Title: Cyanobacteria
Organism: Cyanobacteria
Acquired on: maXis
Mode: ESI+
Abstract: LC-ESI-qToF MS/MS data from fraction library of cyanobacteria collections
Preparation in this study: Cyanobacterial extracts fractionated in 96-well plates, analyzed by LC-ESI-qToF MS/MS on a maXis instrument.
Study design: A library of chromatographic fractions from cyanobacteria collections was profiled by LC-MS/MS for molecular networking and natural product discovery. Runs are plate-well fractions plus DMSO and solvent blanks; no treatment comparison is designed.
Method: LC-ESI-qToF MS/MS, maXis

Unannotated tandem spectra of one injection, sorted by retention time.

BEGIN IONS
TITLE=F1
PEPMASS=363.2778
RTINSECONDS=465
136.099 32
154.066 41
158.966 33
170.072 32
180.077 37
223.118 68
245.133 50
273.165 38
286.097 39
288.095 35
330.127 41
331.124 71
340.132 100
361.249 40
END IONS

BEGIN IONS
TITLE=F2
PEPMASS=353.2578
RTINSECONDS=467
105.072 44
155.076 46
171.068 44
190.094 48
193.091 45
249.130 56
264.152 50
272.084 46
273.157 100
274.103 50
282.169 46
322.118 57
323.139 82
331.130 50
END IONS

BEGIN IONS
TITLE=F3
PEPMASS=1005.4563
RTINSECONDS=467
273.163 5
337.266 5
529.344 7
609.278 26
610.277 12
611.276 20
612.278 8
689.202 47
690.207 11
691.202 100
692.203 23
693.203 36
694.211 10
695.202 4
END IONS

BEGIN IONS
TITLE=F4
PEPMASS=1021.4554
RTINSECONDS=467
529.351 7
609.276 29
610.283 12
611.271 25
612.279 6
613.273 7
627.274 5
629.296 5
689.200 55
690.206 14
691.200 100
692.202 38
693.202 45
694.207 17
END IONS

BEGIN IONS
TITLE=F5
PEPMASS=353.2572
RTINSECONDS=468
159.114 42
189.085 39
232.126 59
237.148 42
255.157 44
264.152 75
273.086 55
273.161 100
313.125 66
314.121 39
322.133 56
330.124 67
335.290 39
351.277 73
END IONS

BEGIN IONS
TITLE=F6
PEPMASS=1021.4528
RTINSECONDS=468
326.155 8
356.908 9
529.338 10
609.277 33
610.276 13
611.275 39
612.275 21
625.270 10
689.202 41
689.292 9
690.205 20
691.200 100
692.205 37
693.198 51
END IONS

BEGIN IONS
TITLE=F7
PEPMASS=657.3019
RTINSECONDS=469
575.393 4
655.319 100
END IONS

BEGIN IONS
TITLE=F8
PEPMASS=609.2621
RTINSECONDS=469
135.116 7
153.095 6
156.086 6
163.112 9
273.162 5
430.325 5
445.292 22
527.337 8
528.334 10
529.349 100
530.353 31
531.342 8
570.278 5
572.283 5
END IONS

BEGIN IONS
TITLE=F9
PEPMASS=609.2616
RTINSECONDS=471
142.945 6
175.144 7
221.152 8
303.715 6
402.151 7
516.235 7
527.327 8
529.349 100
530.352 33
531.356 17
541.377 6
588.280 8
606.373 6
607.370 7
END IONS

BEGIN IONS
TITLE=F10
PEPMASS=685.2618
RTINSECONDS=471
149.099 10
159.114 16
511.388 10
529.349 31
534.554 8
541.067 8
543.328 12
544.343 9
603.349 100
604.351 59
605.357 39
609.279 46
651.209 17
683.273 78
END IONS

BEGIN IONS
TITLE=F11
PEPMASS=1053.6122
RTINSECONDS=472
221.078 100
265.087 61
331.290 61
416.662 75
420.891 69
444.193 64
472.366 62
512.667 65
545.362 62
588.358 62
591.820 64
609.265 69
683.282 68
773.136 62
END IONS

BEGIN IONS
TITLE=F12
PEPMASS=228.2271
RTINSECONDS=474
109.095 60
125.102 67
131.004 100
145.106 53
145.935 95
146.096 67
146.954 57
186.952 52
189.123 56
190.132 64
204.961 75
206.125 57
210.220 75
211.093 70
END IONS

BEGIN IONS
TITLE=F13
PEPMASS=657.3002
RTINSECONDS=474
145.102 8
175.815 7
189.164 10
190.099 7
295.205 7
301.206 7
353.289 8
354.241 6
384.145 7
448.212 6
518.356 7
575.387 14
578.407 6
655.315 100
END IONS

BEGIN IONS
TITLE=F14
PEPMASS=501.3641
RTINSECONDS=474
53.960 9
121.068 9
163.111 9
164.096 9
175.108 8
217.080 8
246.898 9
317.170 9
432.732 12
452.851 8
465.354 8
498.330 9
499.350 12
501.371 100
END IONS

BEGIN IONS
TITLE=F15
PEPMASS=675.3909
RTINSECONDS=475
176.147 22
495.342 51
529.362 24
555.368 100
556.366 67
590.375 44
591.369 21
635.188 22
654.211 47
655.226 23
671.283 39
672.299 82
673.189 20
673.297 45
END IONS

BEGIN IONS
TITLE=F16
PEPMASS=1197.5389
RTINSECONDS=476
219.100 7
225.258 7
321.107 6
529.346 16
530.353 7
609.276 100
610.279 47
610.353 7
611.274 83
612.276 22
613.279 14
693.196 8
742.505 7
1085.597 7
END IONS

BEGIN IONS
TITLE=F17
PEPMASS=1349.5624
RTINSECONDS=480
605.368 8
606.373 3
685.293 100
686.296 37
687.291 87
688.294 25
689.296 7
END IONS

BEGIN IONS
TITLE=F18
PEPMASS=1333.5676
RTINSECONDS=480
589.362 3
605.364 5
669.298 90
670.301 42
671.295 100
671.397 2
672.298 28
673.300 10
674.292 3
685.291 26
686.294 16
687.292 28
688.292 12
1331.603 3
END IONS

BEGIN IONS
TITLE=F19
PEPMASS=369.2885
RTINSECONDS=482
139.062 45
171.065 76
211.063 40
224.235 47
238.963 63
245.132 72
255.131 39
273.165 39
274.921 44
275.133 40
281.150 42
311.170 67
351.130 100
352.128 71
END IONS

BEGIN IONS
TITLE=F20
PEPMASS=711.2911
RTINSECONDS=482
511.337 10
571.359 100
572.363 36
573.365 9
610.271 8
611.275 8
612.274 7
631.383 11
632.385 7
651.287 28
652.293 8
653.283 22
654.283 7
708.345 9
END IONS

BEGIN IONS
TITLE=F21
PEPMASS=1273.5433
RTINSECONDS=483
605.369 9
609.275 27
610.272 6
611.273 23
612.281 6
669.295 7
671.291 6
685.293 84
686.298 24
686.364 12
687.292 100
688.291 40
689.297 6
691.194 9
END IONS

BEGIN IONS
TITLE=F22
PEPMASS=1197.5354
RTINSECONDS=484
528.858 3
529.346 6
530.346 3
609.179 2
609.276 100
610.281 31
610.413 3
611.272 80
611.645 2
612.275 31
613.280 6
692.189 2
743.241 2
END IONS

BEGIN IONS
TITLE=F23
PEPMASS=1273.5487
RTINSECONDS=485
605.363 10
607.375 7
609.273 37
610.273 9
611.278 28
612.275 21
685.290 100
686.297 36
687.291 86
688.292 41
689.206 7
689.291 14
691.203 8
692.208 7
END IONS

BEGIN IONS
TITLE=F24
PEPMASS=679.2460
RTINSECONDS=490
93.070 8
132.098 7
264.284 8
279.098 9
529.350 23
609.272 67
609.387 9
610.278 30
611.273 100
612.278 25
613.284 25
627.266 8
677.261 10
677.421 9
END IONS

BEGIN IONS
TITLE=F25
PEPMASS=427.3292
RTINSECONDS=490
109.096 43
129.046 48
226.940 41
252.204 46
257.163 53
264.110 49
288.918 43
334.703 48
351.290 54
367.220 43
369.657 46
409.321 53
421.355 42
425.286 100
END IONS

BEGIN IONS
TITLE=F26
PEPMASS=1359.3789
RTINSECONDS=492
687.292 2
689.201 43
690.205 14
691.200 100
692.203 28
693.199 43
694.201 12
695.201 3
END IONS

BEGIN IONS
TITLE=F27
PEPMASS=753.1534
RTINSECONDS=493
361.164 21
459.105 33
543.164 28
545.159 43
609.275 28
625.236 48
627.236 60
628.235 25
689.205 69
690.201 21
705.170 27
707.164 36
709.170 25
751.173 100
END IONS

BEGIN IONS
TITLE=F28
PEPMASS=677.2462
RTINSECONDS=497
237.154 5
447.294 6
466.256 5
529.350 85
530.355 22
531.358 7
608.246 6
609.278 74
610.277 34
611.276 100
612.274 26
655.203 6
674.246 9
675.245 9
END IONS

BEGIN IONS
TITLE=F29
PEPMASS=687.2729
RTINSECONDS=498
127.108 9
226.055 8
249.197 10
407.279 8
529.354 40
530.356 9
545.349 8
605.364 52
606.365 13
609.276 100
610.280 23
611.278 31
612.276 13
685.289 35
END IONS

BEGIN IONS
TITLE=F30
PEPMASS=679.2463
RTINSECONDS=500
129.080 9
146.105 8
467.320 9
529.347 85
530.350 30
532.361 11
603.355 10
609.273 100
610.276 54
611.274 98
612.282 55
613.292 22
648.436 9
677.445 12
END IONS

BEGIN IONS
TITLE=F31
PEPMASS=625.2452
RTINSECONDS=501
109.991 25
113.056 25
123.084 26
149.098 37
193.159 38
273.163 52
284.219 25
328.185 26
471.275 46
512.346 25
545.347 100
546.336 66
549.388 48
611.266 29
END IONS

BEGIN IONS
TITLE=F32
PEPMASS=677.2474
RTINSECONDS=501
191.173 10
264.168 10
274.097 10
477.788 9
483.385 9
529.349 100
530.355 28
609.276 94
610.276 36
611.271 96
612.285 23
663.324 10
673.301 11
675.241 18
END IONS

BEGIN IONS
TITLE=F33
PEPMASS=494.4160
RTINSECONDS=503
131.001 4
178.131 4
187.131 7
215.152 3
224.153 8
336.278 100
336.781 30
337.237 3
337.281 11
338.272 4
369.234 3
373.266 5
471.765 4
472.281 3
END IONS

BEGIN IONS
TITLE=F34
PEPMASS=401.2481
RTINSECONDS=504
109.102 26
262.230 25
281.218 34
283.146 24
286.307 24
297.203 32
299.226 100
308.245 27
313.209 24
329.177 29
355.250 50
355.747 26
373.258 38
399.213 74
END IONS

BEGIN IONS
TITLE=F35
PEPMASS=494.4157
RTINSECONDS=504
131.001 15
133.008 9
178.139 9
187.134 13
196.139 11
311.721 9
336.279 100
336.781 39
337.282 12
356.792 9
373.260 9
472.264 9
472.773 12
491.331 10
END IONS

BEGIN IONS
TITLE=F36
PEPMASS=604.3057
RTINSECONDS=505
121.099 13
149.096 18
153.095 15
155.107 13
359.127 12
487.206 23
488.215 11
489.197 16
529.349 100
533.273 11
551.276 33
552.278 15
553.276 27
571.276 15
END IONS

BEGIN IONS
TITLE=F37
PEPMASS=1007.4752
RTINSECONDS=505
529.353 11
587.326 4
609.277 54
610.276 24
611.275 84
612.280 21
613.280 8
689.204 55
690.207 25
691.201 100
692.202 27
693.197 68
694.202 18
695.199 11
END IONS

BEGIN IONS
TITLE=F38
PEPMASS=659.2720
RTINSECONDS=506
85.101 8
153.097 10
198.071 8
297.086 9
339.285 100
340.089 9
340.292 42
353.147 9
429.818 8
505.286 9
567.308 9
594.307 8
645.315 10
657.459 10
END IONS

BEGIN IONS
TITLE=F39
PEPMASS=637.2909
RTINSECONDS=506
147.116 20
163.014 19
239.045 13
337.023 100
338.026 28
362.927 14
375.081 15
393.085 37
394.088 18
469.121 17
525.179 49
581.245 57
582.244 42
634.354 16
END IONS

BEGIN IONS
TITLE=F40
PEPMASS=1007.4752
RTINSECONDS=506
339.286 7
362.787 6
529.352 12
530.344 6
609.275 52
610.275 29
611.274 60
612.275 19
689.205 52
690.207 22
691.200 100
692.206 35
693.202 56
694.206 21
END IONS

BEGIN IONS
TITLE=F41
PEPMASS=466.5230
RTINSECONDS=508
205.101 56
222.192 60
232.120 56
280.314 56
336.775 55
339.275 61
354.416 70
370.159 61
407.182 60
423.243 100
440.246 67
441.487 57
460.314 61
464.345 57
END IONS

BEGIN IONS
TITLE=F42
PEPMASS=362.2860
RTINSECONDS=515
140.049 41
144.085 45
191.138 100
200.143 59
211.139 38
218.155 36
227.099 36
255.194 37
264.162 37
271.169 38
314.673 44
325.207 50
325.241 59
360.241 82
END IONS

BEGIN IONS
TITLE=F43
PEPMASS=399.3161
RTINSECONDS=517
124.140 15
145.101 15
158.074 17
173.096 100
175.110 52
186.138 18
191.108 76
227.145 14
241.160 27
273.146 14
301.144 15
315.160 14
336.907 16
381.314 74
END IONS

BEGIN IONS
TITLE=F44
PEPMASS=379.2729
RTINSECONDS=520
149.063 33
149.143 32
157.102 43
159.123 32
171.122 32
210.183 32
295.189 37
295.243 37
297.257 33
313.201 100
321.111 34
331.213 49
356.235 32
377.324 48
END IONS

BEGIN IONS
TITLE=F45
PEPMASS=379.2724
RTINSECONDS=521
107.082 58
109.107 62
157.098 80
200.123 62
211.009 60
226.948 100
255.146 61
301.132 58
313.208 81
331.211 89
334.216 58
337.294 66
364.764 66
376.781 60
END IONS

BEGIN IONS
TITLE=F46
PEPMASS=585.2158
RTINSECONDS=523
171.120 22
183.140 22
362.293 24
461.420 22
493.260 28
513.265 27
523.216 34
549.253 100
550.256 62
551.248 53
552.256 38
556.311 23
569.286 25
571.287 29
END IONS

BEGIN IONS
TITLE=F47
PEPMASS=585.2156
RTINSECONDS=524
201.065 17
381.685 15
513.274 16
521.220 35
523.222 22
549.250 100
550.254 34
551.253 67
552.239 21
553.260 16
564.460 16
568.450 14
571.291 17
582.370 15
END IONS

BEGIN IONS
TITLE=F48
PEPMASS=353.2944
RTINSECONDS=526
104.076 58
195.176 60
197.032 62
229.074 65
236.061 66
244.978 60
271.897 67
296.190 60
305.195 62
322.763 59
331.299 96
335.163 68
341.301 100
351.285 89
END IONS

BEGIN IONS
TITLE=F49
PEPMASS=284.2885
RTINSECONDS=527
133.997 70
156.133 55
181.883 63
187.040 69
242.244 68
245.916 62
247.166 72
251.216 59
253.192 63
265.123 66
268.318 56
273.175 65
282.139 66
282.282 100
END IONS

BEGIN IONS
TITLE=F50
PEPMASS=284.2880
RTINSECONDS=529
95.085 90
102.092 85
112.120 100
131.039 90
136.155 75
141.859 88
148.111 77
157.986 90
192.825 98
247.204 79
262.956 79
268.292 84
269.310 87
274.136 88
END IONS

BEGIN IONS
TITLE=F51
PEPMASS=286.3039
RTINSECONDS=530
69.942 8
125.135 7
143.924 8
198.193 9
200.960 8
203.988 8
206.165 7
213.136 7
249.132 7
257.929 8
263.143 8
264.177 7
268.161 9
284.294 100
END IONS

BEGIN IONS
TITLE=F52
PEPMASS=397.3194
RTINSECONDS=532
133.038 76
163.958 83
167.092 71
172.957 76
215.108 86
219.208 83
247.066 74
270.844 74
286.319 83
354.224 100
355.987 79
356.299 83
358.914 85
395.300 94
END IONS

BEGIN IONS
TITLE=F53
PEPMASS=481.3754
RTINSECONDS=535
97.030 13
113.020 37
337.272 16
338.278 14
339.274 19
341.238 13
367.280 28
368.287 18
370.270 25
379.281 100
380.289 27
393.301 18
463.375 15
479.368 15
END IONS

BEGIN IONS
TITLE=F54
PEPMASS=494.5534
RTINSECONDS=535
158.966 36
223.068 34
229.203 34
242.294 33
254.279 33
273.149 49
288.924 100
300.919 33
315.270 36
325.059 33
381.294 55
400.837 41
473.257 35
492.332 37
END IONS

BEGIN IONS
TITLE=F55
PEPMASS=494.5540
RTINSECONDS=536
132.987 23
161.063 23
199.024 22
219.096 24
242.300 27
288.923 39
323.246 27
357.796 30
381.296 100
382.302 24
393.223 22
454.351 22
477.475 24
492.376 39
END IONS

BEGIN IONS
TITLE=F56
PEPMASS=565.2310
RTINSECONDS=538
193.077 27
226.951 42
420.234 53
444.214 33
452.222 42
492.216 28
493.209 32
493.274 29
503.242 61
504.246 38
511.447 32
521.250 100
522.268 31
537.249 29
END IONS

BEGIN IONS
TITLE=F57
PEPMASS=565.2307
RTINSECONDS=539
226.950 58
235.129 71
294.934 35
343.193 30
362.923 100
421.241 33
452.224 35
477.199 38
503.241 62
505.224 32
506.220 40
521.256 55
538.252 34
547.227 32
END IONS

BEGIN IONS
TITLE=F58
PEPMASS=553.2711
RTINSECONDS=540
184.110 7
210.128 7
353.296 9
404.259 7
443.270 10
489.282 9
490.273 8
505.244 9
517.307 100
518.309 62
519.312 23
550.632 10
551.354 10
551.391 9
END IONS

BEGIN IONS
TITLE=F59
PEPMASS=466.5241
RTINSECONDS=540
207.138 40
216.122 35
219.099 37
242.280 43
264.922 35
265.162 40
266.902 40
291.200 44
334.332 37
338.021 38
353.301 100
395.772 39
406.675 35
427.353 53
END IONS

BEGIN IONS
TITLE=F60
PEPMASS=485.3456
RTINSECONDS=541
133.102 72
249.167 88
282.768 83
288.926 67
291.153 73
333.198 72
359.246 100
375.165 83
409.292 78
416.971 67
438.280 75
441.357 92
482.384 72
483.284 73
END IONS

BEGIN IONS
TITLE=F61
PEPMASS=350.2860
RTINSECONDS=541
147.081 95
163.108 81
194.140 80
212.152 78
261.049 62
281.902 70
288.135 69
295.228 59
300.912 55
303.847 67
318.234 100
325.170 77
348.234 72
350.291 80
END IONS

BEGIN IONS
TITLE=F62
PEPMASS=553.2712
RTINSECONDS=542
277.899 10
295.958 10
329.282 11
335.717 11
390.162 11
459.213 12
483.706 10
489.270 14
504.283 10
517.308 100
518.311 48
519.304 15
551.259 12
551.363 12
END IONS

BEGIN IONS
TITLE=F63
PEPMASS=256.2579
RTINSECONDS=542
98.858 63
129.091 66
147.094 83
156.893 78
173.041 61
174.916 100
186.935 76
186.978 66
190.003 76
216.049 59
222.931 78
235.138 59
245.165 68
253.132 64
END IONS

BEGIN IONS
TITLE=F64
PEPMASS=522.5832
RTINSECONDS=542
191.105 100
247.048 71
270.314 76
313.273 86
330.178 88
355.188 71
410.207 80
420.208 78
423.339 85
433.423 80
488.735 81
506.458 85
507.287 73
520.484 71
END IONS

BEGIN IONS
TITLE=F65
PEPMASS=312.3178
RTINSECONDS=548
97.099 29
156.897 34
158.968 33
167.144 31
174.939 29
184.166 45
193.193 29
199.181 31
214.137 40
220.220 30
270.274 33
286.973 40
293.278 61
310.311 100
END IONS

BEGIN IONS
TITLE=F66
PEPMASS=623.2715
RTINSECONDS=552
186.964 26
331.760 25
451.247 26
476.221 24
486.236 30
535.262 25
545.251 100
546.260 37
547.239 28
547.274 43
573.259 27
604.807 24
605.273 58
621.412 40
END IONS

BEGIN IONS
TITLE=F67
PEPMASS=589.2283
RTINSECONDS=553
450.840 9
515.292 13
516.299 9
541.979 11
551.269 100
552.268 17
553.016 9
553.264 32
554.258 14
570.279 11
572.290 9
587.243 53
587.407 18
587.460 10
END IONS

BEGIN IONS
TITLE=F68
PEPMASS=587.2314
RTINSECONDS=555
107.012 10
136.120 11
155.105 16
175.150 11
390.708 12
393.131 11
507.381 13
515.280 23
536.447 12
551.267 100
552.270 46
553.264 39
569.281 21
572.277 14
END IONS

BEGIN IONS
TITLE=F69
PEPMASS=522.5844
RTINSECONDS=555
125.057 48
149.060 46
195.168 65
270.317 46
298.314 61
308.895 49
309.171 54
383.102 44
385.235 45
405.845 47
413.272 61
464.525 58
489.800 47
520.582 100
END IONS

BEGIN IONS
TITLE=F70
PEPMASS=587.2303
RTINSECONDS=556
153.064 19
226.952 40
273.121 19
382.837 20
412.904 20
515.282 23
520.266 20
523.244 24
551.268 100
552.268 61
553.270 53
569.280 41
571.280 38
572.317 21
END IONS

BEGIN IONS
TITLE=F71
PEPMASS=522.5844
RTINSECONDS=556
169.054 100
184.886 92
228.051 48
229.080 57
271.310 48
291.156 48
310.348 52
314.849 51
381.269 52
389.773 50
407.704 60
474.678 55
519.344 50
520.608 65
END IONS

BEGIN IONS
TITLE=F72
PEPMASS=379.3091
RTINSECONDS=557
157.107 98
182.786 76
183.104 98
210.137 71
235.147 73
299.884 90
309.963 86
313.202 100
335.986 84
377.308 67
END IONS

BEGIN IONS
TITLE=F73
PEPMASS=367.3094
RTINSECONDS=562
135.117 49
142.013 45
147.113 40
184.886 51
187.041 50
265.110 43
299.867 45
337.064 41
348.732 57
350.313 43
365.124 100
365.258 57
365.295 51
365.328 61
END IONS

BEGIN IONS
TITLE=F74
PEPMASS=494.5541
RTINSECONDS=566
106.049 50
107.966 36
183.031 44
226.950 94
288.924 100
289.914 37
318.177 38
357.069 44
360.980 38
362.918 66
367.174 37
370.929 39
453.350 74
492.543 49
END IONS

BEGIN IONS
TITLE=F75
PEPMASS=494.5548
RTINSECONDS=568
109.098 30
119.087 29
194.146 31
270.315 45
288.919 100
336.694 36
348.427 33
356.919 37
409.059 32
425.315 29
481.768 36
492.187 32
492.415 29
492.551 82
END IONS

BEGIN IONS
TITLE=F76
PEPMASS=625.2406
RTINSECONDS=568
99.086 24
107.089 23
114.029 21
165.089 26
226.952 33
288.929 25
308.297 20
468.928 20
543.324 37
545.336 24
610.514 22
621.420 32
621.927 20
623.254 100
END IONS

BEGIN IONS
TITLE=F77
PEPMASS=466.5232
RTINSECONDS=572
159.061 45
180.131 46
242.216 43
270.238 58
320.086 44
334.211 41
338.801 43
352.289 42
367.315 100
375.358 41
397.233 41
403.494 56
423.326 57
445.392 42
END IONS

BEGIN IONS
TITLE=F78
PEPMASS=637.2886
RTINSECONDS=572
424.243 49
459.224 51
474.243 42
503.240 44
515.235 48
532.239 46
545.259 66
546.258 53
549.278 40
559.266 100
578.276 43
587.260 49
619.283 55
634.429 49
END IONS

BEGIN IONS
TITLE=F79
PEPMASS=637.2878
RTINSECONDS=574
226.951 23
363.924 23
459.223 32
477.218 30
499.217 26
500.219 24
545.251 48
559.269 100
560.275 56
565.284 26
587.266 32
619.288 58
620.297 30
634.422 31
END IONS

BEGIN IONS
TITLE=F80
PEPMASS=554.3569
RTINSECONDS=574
111.084 66
171.119 73
225.120 99
236.235 66
298.321 69
357.215 70
364.311 67
367.324 71
368.330 69
497.370 69
540.445 71
550.621 100
551.836 83
552.430 79
END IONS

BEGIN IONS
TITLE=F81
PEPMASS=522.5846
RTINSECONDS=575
135.151 72
152.059 56
169.051 100
184.892 85
187.155 54
195.140 57
237.120 57
279.122 96
321.873 73
364.308 54
368.288 77
443.756 57
519.356 66
520.583 65
END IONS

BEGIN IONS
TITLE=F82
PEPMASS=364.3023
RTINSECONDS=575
122.057 22
131.002 36
166.995 22
184.072 27
185.129 24
210.154 28
226.953 100
238.169 25
268.106 28
338.296 27
349.341 25
357.803 22
362.246 34
362.680 22
END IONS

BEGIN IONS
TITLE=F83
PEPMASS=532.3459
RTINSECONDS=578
158.963 100
226.948 87
350.193 67
362.913 65
457.750 74
465.218 91
485.791 67
499.347 73
516.766 70
521.360 90
529.364 84
529.877 86
530.391 71
530.531 84
END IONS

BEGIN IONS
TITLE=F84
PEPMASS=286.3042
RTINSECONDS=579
65.992 94
117.093 87
131.993 77
145.817 75
159.139 87
163.128 75
212.239 73
218.084 77
219.211 81
227.182 88
243.000 87
268.801 77
269.307 92
272.918 100
END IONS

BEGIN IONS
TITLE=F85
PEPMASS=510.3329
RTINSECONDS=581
153.096 8
197.088 7
241.813 8
288.915 7
289.734 7
297.212 8
373.216 8
435.335 7
499.236 8
499.858 8
507.357 13
507.391 7
507.869 8
508.579 100
END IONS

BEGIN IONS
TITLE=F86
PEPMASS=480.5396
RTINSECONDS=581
139.139 75
242.293 62
243.295 63
254.285 70
256.301 100
258.274 54
303.222 66
344.167 66
367.307 56
368.324 86
378.220 72
415.281 65
435.713 66
458.291 65
END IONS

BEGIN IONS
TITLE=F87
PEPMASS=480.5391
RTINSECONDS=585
137.130 69
203.144 61
209.004 68
210.119 53
224.918 67
240.235 56
293.116 54
367.324 100
380.706 53
412.852 56
413.293 58
477.340 57
478.317 78
478.436 68
END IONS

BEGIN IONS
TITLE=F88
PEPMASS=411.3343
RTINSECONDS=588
139.153 30
159.119 29
214.248 33
252.989 34
277.133 31
292.853 29
301.202 33
312.917 29
316.692 31
377.346 30
393.096 37
396.933 35
409.200 31
409.331 100
END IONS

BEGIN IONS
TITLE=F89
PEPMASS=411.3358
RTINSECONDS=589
236.073 44
281.918 47
323.233 42
345.890 42
357.995 49
368.177 41
371.154 100
388.794 60
393.361 45
399.733 57
406.731 41
409.288 52
409.333 41
409.473 43
END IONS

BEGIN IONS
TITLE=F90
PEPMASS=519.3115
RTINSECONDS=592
122.040 64
184.088 60
219.143 54
270.322 100
302.789 54
314.859 64
370.863 68
409.324 72
489.346 61
505.387 56
517.313 77
517.389 84
517.463 54
517.554 64
END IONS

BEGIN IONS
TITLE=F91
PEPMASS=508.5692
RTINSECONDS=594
171.104 43
226.947 54
258.105 55
269.033 44
290.959 42
293.132 44
306.900 100
313.043 44
373.205 56
395.891 48
426.256 48
465.333 41
476.301 49
478.301 53
END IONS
